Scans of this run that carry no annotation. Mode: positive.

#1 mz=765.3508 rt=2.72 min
(126.0574;5) (129.1078;9) (147.0748;8) (244.1286;14) (244.1592;6)
(297.1186;9) (298.1346;7) (299.2032;8) (314.1419;6) (315.1476;7)
(323.1721;6) (341.1808;100) (342.1835;25) (343.1932;8) (366.1420;7)
(425.1782;11) (522.2252;7) (763.3387;7)

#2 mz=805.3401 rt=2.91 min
(129.1019;48) (187.1138;21) (203.0995;28) (229.1610;22) (235.1122;29)
(244.1316;17) (253.1273;60) (355.1217;16) (355.1962;16) (373.1648;31)
(433.1727;31) (451.1920;17) (452.1843;19) (559.3090;19) (561.2658;20)
(585.2346;21) (803.3652;41) (805.3346;100)

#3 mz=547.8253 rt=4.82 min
(73.0339;18) (107.0522;21) (120.0838;16) (129.1021;18) (183.1487;16)
(185.1214;16) (185.1647;15) (198.9256;16) (202.0753;16) (229.1541;100)
(230.1610;27) (240.1265;15) (286.1364;15) (319.9891;17) (337.1066;22)
(337.8004;18) (349.1179;19) (455.2815;15)

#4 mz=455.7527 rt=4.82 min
(84.9365;14) (86.1001;15) (102.1045;15) (140.0656;25) (161.9282;16)
(169.1365;24) (183.1509;13) (190.9932;15) (203.0712;14) (229.1522;100)
(231.1206;16) (233.1454;14) (259.1068;21) (292.1531;14) (299.2048;14)
(329.1572;14) (337.0956;14) (374.1571;14)

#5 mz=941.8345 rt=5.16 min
(168.0666;61) (171.1109;61) (201.1214;69) (203.0992;61) (261.1254;69)
(292.1125;75) (337.1140;71) (346.1266;100) (371.1461;69) (479.2227;84)
(526.3242;72) (561.8002;61) (598.3310;69) (644.0135;66) (752.8369;63)
(792.8835;75) (821.1581;69) (925.0749;70)

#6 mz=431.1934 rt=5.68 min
(134.0178;7) (140.9044;9) (150.9747;8) (163.9354;8) (177.1228;9)
(186.1344;14) (190.1727;10) (227.1323;9) (242.8509;8) (245.8841;10)
(250.9409;10) (258.1178;10) (315.2949;9) (355.2544;13) (359.1313;7)
(375.1397;8) (393.1230;11) (431.1950;100)

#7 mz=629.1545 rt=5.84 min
(167.0860;4) (197.0412;9) (227.1381;5) (231.0253;4) (345.8971;4)
(409.3722;4) (431.1176;12) (432.1268;5) (435.1180;9) (436.1141;5)
(453.1233;100) (454.1248;16) (455.1341;17) (468.7964;4) (531.1333;8)
(611.1439;5) (625.2589;5) (629.1531;30)

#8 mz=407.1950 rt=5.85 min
(126.0418;8) (128.0539;10) (135.0969;9) (166.9036;9) (172.0382;52)
(172.0690;10) (173.0407;18) (174.0539;11) (176.0607;8) (190.0495;100)
(191.0515;17) (195.1112;9) (196.8645;10) (204.0695;11) (243.0152;8)
(333.1221;26) (348.1560;11) (351.1313;11)

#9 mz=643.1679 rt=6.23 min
(86.0978;22) (136.0835;13) (143.1169;9) (217.0749;11) (225.0935;10)
(230.1530;10) (256.1222;9) (258.1783;12) (286.1565;8) (287.0011;8)
(384.2148;8) (452.8499;9) (453.1223;100) (454.1345;15) (456.0197;8)
(473.1970;10) (507.0080;11) (606.1996;8)

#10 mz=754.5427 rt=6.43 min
(86.1009;9) (147.1124;13) (184.0734;13) (211.2029;9) (233.1335;8)
(242.2013;9) (245.1088;9) (250.1734;8) (260.1945;22) (268.2254;14)
(373.2838;12) (382.2713;31) (383.2706;8) (437.1909;9) (467.3556;19)
(495.3491;24) (608.4328;9) (754.5438;100)

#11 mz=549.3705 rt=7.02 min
(81.0665;14) (97.9948;16) (124.9996;15) (135.0045;16) (142.9362;15)
(173.0745;14) (183.7904;17) (184.0739;100) (185.0814;14) (229.0687;14)
(234.1359;17) (246.9942;16) (276.2134;15) (372.3188;15) (403.1859;15)
(482.2649;18) (502.3102;15) (503.2579;15)

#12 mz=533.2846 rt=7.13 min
(95.0848;15) (100.0601;18) (135.0070;16) (167.1403;13) (176.9884;25)
(177.0277;17) (184.0729;28) (195.0041;100) (197.0088;13) (252.8057;14)
(287.1161;14) (339.2895;33) (340.2913;30) (428.2647;16) (441.2365;19)
(471.2898;30) (472.2923;18) (533.2883;39)

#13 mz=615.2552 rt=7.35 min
(95.0886;13) (102.0545;12) (146.9787;13) (182.0619;12) (244.8786;15)
(247.8803;14) (264.2823;14) (265.2876;14) (302.9373;14) (337.1029;100)
(338.1059;39) (338.1517;15) (341.3110;14) (367.9442;13) (368.9248;14)
(387.8008;13) (397.1024;15) (554.3481;14)

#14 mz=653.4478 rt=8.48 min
(90.9779;13) (138.0543;14) (204.0839;11) (264.2708;11) (265.2631;19)
(267.1085;10) (295.0382;14) (323.1877;13) (331.2885;11) (337.1116;12)
(343.0159;12) (346.1969;10) (347.7076;12) (349.2120;100) (350.2147;40)
(351.2145;20) (415.1848;10) (549.3973;10)

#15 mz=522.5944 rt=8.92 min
(184.0722;13) (190.0222;11) (252.8690;12) (253.1410;12) (254.0527;14)
(325.1343;11) (340.3010;12) (359.2753;11) (377.2395;12) (378.2422;11)
(419.2093;11) (465.5020;12) (494.9248;11) (519.2617;19) (519.5607;15)
(520.5884;13) (520.7440;13) (522.5937;100)

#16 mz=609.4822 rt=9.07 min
(104.1043;24) (131.0703;12) (133.0830;14) (179.1128;14) (181.0869;27)
(210.0799;12) (227.1236;17) (245.8502;12) (252.1015;14) (267.1414;14)
(315.1294;11) (327.1627;14) (327.2268;100) (328.2295;28) (329.1685;14)
(329.2295;11) (333.0317;12) (475.3409;11)

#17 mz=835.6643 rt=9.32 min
(102.1308;19) (135.1226;18) (146.9804;26) (184.0727;100) (207.9975;23)
(216.9201;15) (218.9274;15) (239.2344;17) (244.9813;20) (368.1426;14)
(387.3666;17) (513.1734;16) (546.3551;15) (651.5481;16) (769.5784;20)
(775.5151;19) (782.5741;15) (835.6750;29)

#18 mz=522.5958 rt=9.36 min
(90.9780;7) (94.9472;8) (140.0657;6) (162.9989;6) (173.1532;6)
(175.0785;5) (184.0710;12) (191.0649;6) (238.1624;6) (242.2896;6)
(270.3174;6) (282.3162;6) (319.1331;6) (375.4096;5) (385.3541;5)
(520.4308;7) (520.5796;10) (522.5953;100)

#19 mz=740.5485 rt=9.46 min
(120.9742;7) (123.1198;8) (125.0045;8) (135.1154;7) (137.0447;7)
(146.9816;11) (175.9579;7) (183.9818;8) (184.0720;100) (221.9818;7)
(239.2494;7) (245.2392;7) (247.2481;7) (311.2916;9) (480.3603;7)
(599.5081;7) (602.5151;10) (603.5347;19)

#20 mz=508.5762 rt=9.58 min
(95.0845;12) (130.1702;16) (135.0482;10) (176.0647;12) (178.0258;14)
(184.8969;12) (210.1455;11) (242.2811;13) (255.0636;11) (256.2683;12)
(282.3221;10) (284.2937;10) (301.1400;10) (327.3379;10) (382.3269;10)
(443.7875;11) (472.3709;10) (508.5780;100)

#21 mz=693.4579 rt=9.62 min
(123.0514;14) (175.1362;16) (184.0743;100) (185.0782;15) (195.0031;17)
(209.0407;14) (287.2639;14) (328.2561;15) (342.3608;17) (438.7853;16)
(489.4333;16) (506.3638;14) (517.4142;16) (575.5090;16) (611.1089;14)
(637.3715;14) (691.5404;18) (693.4553;27)

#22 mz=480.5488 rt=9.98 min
(89.0562;4) (111.0441;5) (132.9866;5) (134.9978;5) (142.9411;5)
(162.9977;6) (176.0742;6) (195.0144;6) (202.9016;6) (228.2653;5)
(242.2802;11) (242.8483;6) (256.2550;5) (256.3075;8) (337.1039;9)
(401.4678;6) (478.8751;5) (480.5482;100)

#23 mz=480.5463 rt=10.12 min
(99.1138;9) (147.0606;10) (158.9639;16) (184.8890;9) (216.9169;9)
(217.0838;9) (229.0477;10) (256.2647;14) (270.3163;10) (284.2913;14)
(284.8165;12) (290.0403;11) (306.1494;10) (315.1502;15) (337.1009;13)
(343.2296;9) (441.2949;15) (480.5477;100)

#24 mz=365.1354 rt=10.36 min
(81.0700;46) (123.1152;47) (141.0741;82) (152.0682;60) (158.9618;48)
(160.0867;36) (184.8856;57) (184.9102;100) (185.8874;72) (187.0410;56)
(193.9936;31) (218.0803;44) (218.8795;61) (238.0789;61) (280.1418;43)
(286.7785;55) (300.0095;55) (363.1880;48)

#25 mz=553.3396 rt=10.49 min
(151.1091;15) (227.9540;16) (254.2843;16) (280.1924;15) (285.1052;15)
(297.9067;19) (357.1680;15) (364.3531;15) (365.1694;15) (441.2161;19)
(464.5199;15) (497.2267;15) (497.2751;100) (498.2830;35) (508.5448;19)
(550.6323;84) (550.7031;16) (551.6325;50)

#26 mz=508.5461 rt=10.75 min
(184.8878;14) (206.8936;25) (216.9218;24) (217.9398;13) (228.2270;13)
(252.9603;13) (254.2850;15) (274.1260;12) (283.1715;18) (365.1463;14)
(371.1690;12) (421.0869;17) (464.5095;12) (492.5277;14) (506.3280;12)
(506.5286;13) (506.5654;12) (508.5466;100)

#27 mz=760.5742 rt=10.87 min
(99.0822;11) (157.1304;11) (158.9672;13) (175.1294;11) (184.0738;100)
(200.1219;12) (215.1631;13) (226.9467;13) (233.0352;12) (275.9989;11)
(333.0967;11) (392.9655;11) (416.0523;11) (430.0888;12) (503.1035;12)
(505.1009;18) (615.6290;13) (758.5797;22)

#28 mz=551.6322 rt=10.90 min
(109.0734;34) (125.0843;30) (135.0035;33) (190.0222;38) (190.9111;30)
(201.1048;28) (218.9174;37) (226.2560;29) (230.9806;31) (263.2728;29)
(299.0197;30) (302.7956;35) (311.9263;29) (379.2559;31) (414.2544;30)
(508.5500;52) (549.4821;30) (551.6337;100)

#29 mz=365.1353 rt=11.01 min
(80.9486;49) (105.0075;45) (111.0944;73) (147.0150;69) (166.1805;49)
(195.1256;59) (210.1606;100) (213.1017;95) (242.0994;63) (262.8601;58)
(263.8538;84) (306.0594;51) (321.0788;34) (332.2305;45) (354.9440;60)
(362.3831;89)

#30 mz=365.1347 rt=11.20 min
(89.9629;61) (90.9801;68) (92.9800;41) (135.0928;48) (158.9627;48)
(160.0397;34) (162.0474;54) (162.9998;100) (183.1853;52) (184.9705;52)
(190.0528;61) (195.0038;34) (229.0094;48) (229.1057;36) (290.1394;56)
(305.1426;45) (335.2454;35) (363.2395;41)

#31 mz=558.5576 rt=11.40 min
(69.0452;12) (80.9504;18) (107.9635;12) (135.0234;12) (162.9928;11)
(169.0373;11) (190.0251;12) (216.9261;10) (217.1018;15) (226.9510;25)
(284.9077;13) (288.9452;19) (320.1891;11) (403.2987;12) (410.2468;11)
(543.1634;11) (556.3116;19) (558.5577;100)

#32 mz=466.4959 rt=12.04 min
(80.9466;11) (82.9948;10) (83.0509;13) (95.0846;11) (102.0885;10)
(104.0083;14) (134.0203;16) (135.0038;15) (160.0382;12) (214.2171;12)
(242.2493;27) (247.8487;10) (256.2650;21) (260.8749;12) (321.1317;12)
(456.4403;10) (464.5215;18) (466.4986;100)

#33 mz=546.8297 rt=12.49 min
(80.9484;23) (122.0988;22) (158.9676;36) (164.0301;18) (176.0666;19)
(190.8949;20) (210.9975;19) (216.9241;100) (226.9498;24) (227.9546;21)
(274.8790;20) (286.9583;19) (291.2238;20) (295.9207;22) (309.0091;23)
(339.9825;18) (410.8472;21) (508.5426;21)

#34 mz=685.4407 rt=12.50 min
(147.0157;17) (150.1024;15) (162.9935;13) (176.0725;16) (216.9221;56)
(217.9207;15) (218.9131;23) (220.9580;14) (226.9514;33) (264.8990;18)
(314.2776;15) (316.9793;15) (355.0543;16) (365.9355;14) (430.9740;15)
(468.1457;16) (496.2504;15) (685.4378;100)

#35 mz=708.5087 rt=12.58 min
(158.9622;11) (218.9183;11) (226.9535;20) (284.9039;10) (288.9445;10)
(298.9713;10) (465.1371;11) (495.2645;42) (496.2692;20) (551.3240;54)
(552.3298;28) (607.3900;100) (608.3900;55) (609.4037;11) (610.3994;13)
(663.4542;95) (664.4484;33) (665.4492;14)

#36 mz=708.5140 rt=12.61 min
(198.8599;6) (305.9419;6) (386.2884;6) (437.7009;7) (438.7788;7)
(439.2024;9) (495.2658;61) (496.2707;14) (551.3276;88) (552.3348;35)
(607.3916;100) (607.5059;6) (608.3942;52) (609.3973;25) (663.4550;67)
(664.4577;32) (665.4587;13) (708.5140;13)

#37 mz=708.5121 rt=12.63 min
(135.1041;6) (226.9564;6) (247.1580;5) (383.1372;5) (439.1984;12)
(495.2652;52) (496.2706;16) (497.2576;7) (551.3291;77) (552.3313;35)
(553.3337;10) (607.3909;74) (607.4700;8) (608.3945;44) (609.3893;10)
(663.4535;100) (664.4581;33) (666.4503;5)

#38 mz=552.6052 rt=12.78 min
(131.0953;13) (135.0009;18) (160.0333;13) (192.0388;12) (216.9217;20)
(226.2495;11) (226.9541;13) (254.2858;17) (254.3092;12) (268.3024;13)
(283.3186;15) (328.2205;12) (379.8753;13) (389.9215;12) (419.9868;12)
(508.5412;17) (509.5230;12) (550.6265;100)

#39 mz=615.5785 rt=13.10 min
(54.9026;14) (82.9496;15) (133.0899;12) (158.0164;12) (158.9874;15)
(162.0500;11) (162.9968;19) (216.9221;40) (226.9511;15) (226.9918;11)
(233.0244;11) (283.2657;11) (284.8102;12) (336.2646;13) (357.2209;11)
(420.9939;15) (437.3590;11) (615.5801;100)

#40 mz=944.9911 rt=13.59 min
(101.0028;27) (129.0976;35) (136.0738;30) (174.0461;32) (204.0867;71)
(228.1340;26) (243.9366;32) (264.0212;25) (285.9717;29) (319.0511;30)
(321.9872;25) (418.2039;29) (586.4478;48) (749.0128;28) (792.5923;40)
(811.5931;38) (845.5580;28) (944.9932;100)

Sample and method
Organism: Homo sapiens
Instrument: maXis
Run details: method: C18 reversed-phase, positive ESI, maXis qTOF; material: sputum
Title: Cross Sectional CF Sputum Samples
Accession: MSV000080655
